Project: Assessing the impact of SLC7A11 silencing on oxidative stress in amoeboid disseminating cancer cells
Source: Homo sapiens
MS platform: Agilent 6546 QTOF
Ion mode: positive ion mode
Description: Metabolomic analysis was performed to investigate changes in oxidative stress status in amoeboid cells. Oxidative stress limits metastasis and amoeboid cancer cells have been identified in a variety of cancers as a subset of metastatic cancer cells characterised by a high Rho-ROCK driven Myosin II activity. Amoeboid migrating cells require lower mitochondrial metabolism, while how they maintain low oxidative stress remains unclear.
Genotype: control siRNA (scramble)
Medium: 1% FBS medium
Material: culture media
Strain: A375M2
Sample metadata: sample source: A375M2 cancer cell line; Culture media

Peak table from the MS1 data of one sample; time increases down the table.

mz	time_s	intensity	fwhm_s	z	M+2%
518.024	211	4.6e4	4	1	-
431.099	211	3.0e4	7	1	-
352.061	211	2.3e4	5	1	-
468.047	211	1.6e4	4	-	-
575.982	211	1.3e4	3	-	-
122.026	211	7.4e3	4	-	-
357.248	211	6.5e3	5	-	-
451.077	211	6.5e3	4	-	-
141.065	212	3.8e4	4	-	-
585.114	212	1.3e4	4	-	-
543.128	212	1.2e4	4	-	-
264.052	212	7.9e3	5	-	-
335.093	212	7.1e3	5	-	-
144.101	213	3.0e4	4	-	-
167.092	213	2.9e4	4	-	-
112.050	213	2.7e4	4	-	-
291.067	213	2.3e4	5	-	-
229.117	213	2.2e4	3	-	-
156.076	213	1.7e4	4	-	-
170.117	213	1.6e4	3	-	-
440.140	213	1.3e4	3	-	-
171.075	213	1.2e4	3	-	-
139.097	213	1.2e4	3	-	-
568.180	213	1.2e4	4	-	-
233.152	213	1.1e4	5	-	-
100.075	213	9.9e3	5	-	-
101.016	213	9.9e3	3	-	-
123.055	213	9.3e3	4	-	-
132.065	213	8.2e3	4	-	-
158.117	213	8.1e3	11	-	-
239.104	213	7.4e3	7	-	-
344.103	214	4.2e4	4	-	-
412.086	214	3.8e4	8	1	-
231.042	214	3.0e4	9	1	-
199.106	214	2.8e4	5	-	-
472.111	214	2.8e4	7	-	-
165.025	214	2.2e4	8	-	-
206.051	214	2.0e4	4	-	-
102.054	214	1.8e4	9	-	-
679.187	214	1.7e4	9	-	-
224.062	214	1.4e4	4	-	-
246.045	214	1.1e4	9	-	-
118.032	214	1.1e4	4	-	-
181.060	214	9.3e3	7	-	-
160.132	214	7.8e3	4	-	-
308.082	214	7.6e3	5	-	-
185.037	214	7.3e3	4	-	-
118.016	214	7.3e3	7	-	-
326.093	214	6.1e3	4	-	-
140.015	214	6.1e3	9	-	-
142.031	215	1.5e4	9	-	-
294.067	215	8.8e3	8	-	-
292.051	215	6.1e3	8	-	-
248.061	216	1.2e4	9	-	-
133.053	216	1.1e4	9	-	-
1443.716	216	5.9e3	5	-	-
238.023	217	2.4e4	8	-	-
1237.820	217	2.3e4	7	2	-
616.160	217	1.3e4	8	1	-
1546.396	217	1.2e4	7	2	-
427.090	217	9.5e3	8	1	-
318.078	217	9.2e3	8	-	-
309.078	217	8.8e3	9	-	-
233.058	217	8.2e3	8	-	-
600.151	217	6.8e3	9	-	-
235.118	217	6.5e3	9	-	-
182.061	217	6.2e3	7	-	-
1443.701	217	6.1e3	5	1	34
311.093	218	3.5e4	10	1	-
541.128	218	2.2e4	8	1	-
204.122	218	1.9e4	9	-	-
134.048	218	1.8e4	9	-	-
781.215	218	1.7e4	7	1	20
559.139	218	1.3e4	9	-	-
155.081	218	1.0e4	10	-	-
1240.317	218	9.8e3	8	1	-
1236.316	218	8.6e3	8	-	-
1444.038	218	7.6e3	6	1	-
473.096	218	7.1e3	8	-	-
181.096	219	2.2e4	9	1	-
1248.308	219	1.3e4	5	2	-
199.070	219	1.0e4	9	-	-
1275.267	219	1.0e4	5	1	-
254.148	219	7.1e3	10	-	-
1259.802	219	7.1e3	6	1	-
1258.296	219	6.0e3	6	-	-
1259.300	220	4.3e4	5	1	31
226.154	220	4.2e4	10	1	-
195.112	220	4.1e4	10	1	-
640.144	220	2.8e4	7	-	-
314.206	220	2.5e4	8	1	-
1281.279	220	1.9e4	6	1	25
126.054	220	1.1e4	10	-	-
102.091	220	7.5e3	7	-	-
1270.293	220	7.4e3	4	-	-
803.199	220	6.3e3	6	-	-
245.148	220	6.1e3	11	-	-
890.313	220	5.9e3	6	1	-
229.153	221	2.7e4	8	1	-
204.133	221	1.8e4	8	-	-
